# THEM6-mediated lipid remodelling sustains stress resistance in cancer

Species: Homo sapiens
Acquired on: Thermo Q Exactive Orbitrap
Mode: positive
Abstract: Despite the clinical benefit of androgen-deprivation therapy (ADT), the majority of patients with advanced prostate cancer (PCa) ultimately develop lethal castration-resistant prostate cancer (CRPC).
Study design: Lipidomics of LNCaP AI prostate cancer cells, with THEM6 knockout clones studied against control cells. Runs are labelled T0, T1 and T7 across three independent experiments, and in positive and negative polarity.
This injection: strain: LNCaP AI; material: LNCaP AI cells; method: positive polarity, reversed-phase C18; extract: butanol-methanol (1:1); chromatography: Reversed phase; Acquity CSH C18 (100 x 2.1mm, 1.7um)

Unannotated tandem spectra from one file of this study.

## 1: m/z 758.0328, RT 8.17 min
m/z,Abund [%]
184.074,100

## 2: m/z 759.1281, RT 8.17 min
m/z,Abund [%]
184.074,100
185.077,5

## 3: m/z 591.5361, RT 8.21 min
m/z,Abund [%]
57.070,19
71.086,16
102.105,11
109.101,18
235.229,12
286.824,13
308.081,12
322.683,13
341.307,18
591.529,100

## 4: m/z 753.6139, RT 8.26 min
m/z,Abund [%]
184.074,100
753.615,3

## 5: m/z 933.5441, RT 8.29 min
m/z,Abund [%]
197.879,3
281.909,4
286.990,100
656.572,6
683.118,4
819.678,4
933.544,91

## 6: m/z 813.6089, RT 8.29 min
m/z,Abund [%]
184.073,100
185.077,32
186.078,22
629.552,9

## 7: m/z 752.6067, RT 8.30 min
m/z,Abund [%]
184.074,100

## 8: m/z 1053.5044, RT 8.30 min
m/z,Abund [%]
286.990,74
300.840,9
309.005,9
456.157,10
787.514,9
933.545,100

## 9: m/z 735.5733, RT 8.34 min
m/z,Abund [%]
184.074,100
185.077,13
735.572,3

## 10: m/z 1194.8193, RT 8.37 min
m/z,Abund [%]
219.175,14
563.228,100
619.287,57
675.349,59
729.287,48
731.411,56
785.347,19
787.475,12
843.530,17
899.601,15

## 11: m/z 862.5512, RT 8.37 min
m/z,Abund [%]
102.949,6
122.121,5
184.074,49
184.902,5
283.019,100
284.023,10
285.178,6
580.539,12

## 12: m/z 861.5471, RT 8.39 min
m/z,Abund [%]
184.073,42
283.019,100
283.049,4
579.536,17
861.537,5

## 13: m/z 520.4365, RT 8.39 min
m/z,Abund [%]
57.070,4
85.101,3
177.055,69
184.073,100
233.118,9

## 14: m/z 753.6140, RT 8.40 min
m/z,Abund [%]
184.073,100

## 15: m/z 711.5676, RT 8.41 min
m/z,Abund [%]
152.149,3
182.206,3
218.752,4
337.235,3
570.547,100

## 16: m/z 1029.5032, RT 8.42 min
m/z,Abund [%]
229.126,7
237.003,6
286.991,52
628.602,8
909.549,100
993.807,7
1029.504,12

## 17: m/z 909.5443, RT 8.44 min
m/z,Abund [%]
70.936,3
90.942,3
191.055,4
286.991,100
468.861,4
728.734,5
728.859,4
770.666,4
909.544,68

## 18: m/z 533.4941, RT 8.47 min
m/z,Abund [%]
211.162,86
257.715,98
362.976,93
502.914,100

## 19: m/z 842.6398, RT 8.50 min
m/z,Abund [%]
184.073,100
657.568,13
784.580,11

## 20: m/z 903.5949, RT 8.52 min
m/z,Abund [%]
74.007,7
102.136,8
298.994,12
540.319,8
580.823,9
643.567,100
844.940,9

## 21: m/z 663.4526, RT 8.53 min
m/z,Abund [%]
77.915,9
91.896,10
111.978,10
495.267,100
551.328,72
607.388,39
635.404,11

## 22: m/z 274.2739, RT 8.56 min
m/z,Abund [%]
91.367,3
154.849,1
167.840,1
274.274,100

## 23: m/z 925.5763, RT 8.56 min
m/z,Abund [%]
120.930,12
283.019,100
465.383,14
487.305,12
537.709,13

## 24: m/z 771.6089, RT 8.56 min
m/z,Abund [%]
184.074,100
185.077,11

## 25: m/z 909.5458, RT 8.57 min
m/z,Abund [%]
67.976,9
286.991,99
290.042,10
397.823,10
449.512,12
597.138,11
631.561,16
632.574,100
652.194,10
909.535,65

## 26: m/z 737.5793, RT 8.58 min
m/z,Abund [%]
184.074,100
185.077,35
186.078,25
187.082,4
737.582,5

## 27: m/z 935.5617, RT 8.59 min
m/z,Abund [%]
115.902,6
129.014,6
130.904,6
147.004,5
286.991,100
446.409,6
935.562,79

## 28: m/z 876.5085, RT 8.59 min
m/z,Abund [%]
79.059,13
146.982,21
306.263,17
357.060,15
388.704,15
573.488,28
697.474,60
756.550,100
763.478,18
851.527,15

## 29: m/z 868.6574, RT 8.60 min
m/z,Abund [%]
88.095,3
98.064,4
184.073,100
265.754,4
292.303,4
375.786,4
660.003,4
810.598,14

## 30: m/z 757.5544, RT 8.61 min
m/z,Abund [%]
86.097,4
146.982,4
184.074,100
185.077,4
574.486,3

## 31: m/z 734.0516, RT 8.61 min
m/z,Abund [%]
184.074,100

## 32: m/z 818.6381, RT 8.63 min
m/z,Abund [%]
184.074,100
760.582,8

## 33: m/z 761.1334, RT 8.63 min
m/z,Abund [%]
184.073,100
185.077,5

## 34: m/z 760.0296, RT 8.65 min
m/z,Abund [%]
184.073,100

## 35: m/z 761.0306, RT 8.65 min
m/z,Abund [%]
184.073,100

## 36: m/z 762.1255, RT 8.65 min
m/z,Abund [%]
184.073,100
185.077,16

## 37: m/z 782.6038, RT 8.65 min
m/z,Abund [%]
86.096,34
146.982,100
184.073,48
467.254,3
577.519,33
599.501,89
723.494,49

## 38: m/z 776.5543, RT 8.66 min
m/z,Abund [%]
95.086,6
184.072,7
210.903,5
387.290,100
390.280,10
701.674,6

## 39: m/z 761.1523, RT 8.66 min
m/z,Abund [%]
184.073,100
185.077,3

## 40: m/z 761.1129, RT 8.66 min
m/z,Abund [%]
184.073,100
185.077,5

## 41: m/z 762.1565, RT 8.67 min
m/z,Abund [%]
184.073,100
185.077,16

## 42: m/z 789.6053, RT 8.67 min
m/z,Abund [%]
83.086,3
95.086,3
97.101,4
109.101,4
184.073,40
185.077,12
186.078,9
265.253,5
352.285,4
605.551,100

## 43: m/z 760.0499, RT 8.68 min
m/z,Abund [%]
184.073,100

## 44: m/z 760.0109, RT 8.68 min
m/z,Abund [%]
184.073,100

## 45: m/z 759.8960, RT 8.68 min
m/z,Abund [%]
184.074,100

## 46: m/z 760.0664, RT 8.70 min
m/z,Abund [%]
184.074,100

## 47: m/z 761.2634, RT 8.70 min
m/z,Abund [%]
184.073,100
185.077,7

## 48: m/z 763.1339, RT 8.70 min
m/z,Abund [%]
184.074,100
185.077,27
186.078,13

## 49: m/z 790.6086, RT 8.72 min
m/z,Abund [%]
81.070,4
83.086,3
95.086,6
97.101,4
109.101,4
184.073,6
265.253,5
267.268,3
352.284,4
605.551,100

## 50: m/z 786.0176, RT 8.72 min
m/z,Abund [%]
184.073,100

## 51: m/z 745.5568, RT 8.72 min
m/z,Abund [%]
184.073,100
185.077,11
604.529,3

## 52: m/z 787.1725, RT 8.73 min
m/z,Abund [%]
184.073,100
185.077,4

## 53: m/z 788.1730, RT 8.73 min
m/z,Abund [%]
184.073,100
185.077,16

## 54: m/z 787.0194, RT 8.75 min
m/z,Abund [%]
184.073,100

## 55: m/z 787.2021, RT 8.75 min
m/z,Abund [%]
184.073,100
185.077,5

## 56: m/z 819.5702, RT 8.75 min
m/z,Abund [%]
184.073,100
185.078,9
678.553,29
761.586,10

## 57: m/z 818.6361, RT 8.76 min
m/z,Abund [%]
184.074,100
633.571,18
677.550,29
760.580,9

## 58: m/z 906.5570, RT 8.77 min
m/z,Abund [%]
86.096,12
146.982,54
216.041,9
385.461,10
464.142,11
583.266,11
625.515,61
749.506,50
808.583,100

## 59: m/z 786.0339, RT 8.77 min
m/z,Abund [%]
184.073,100

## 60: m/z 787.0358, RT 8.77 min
m/z,Abund [%]
184.073,100
185.077,4
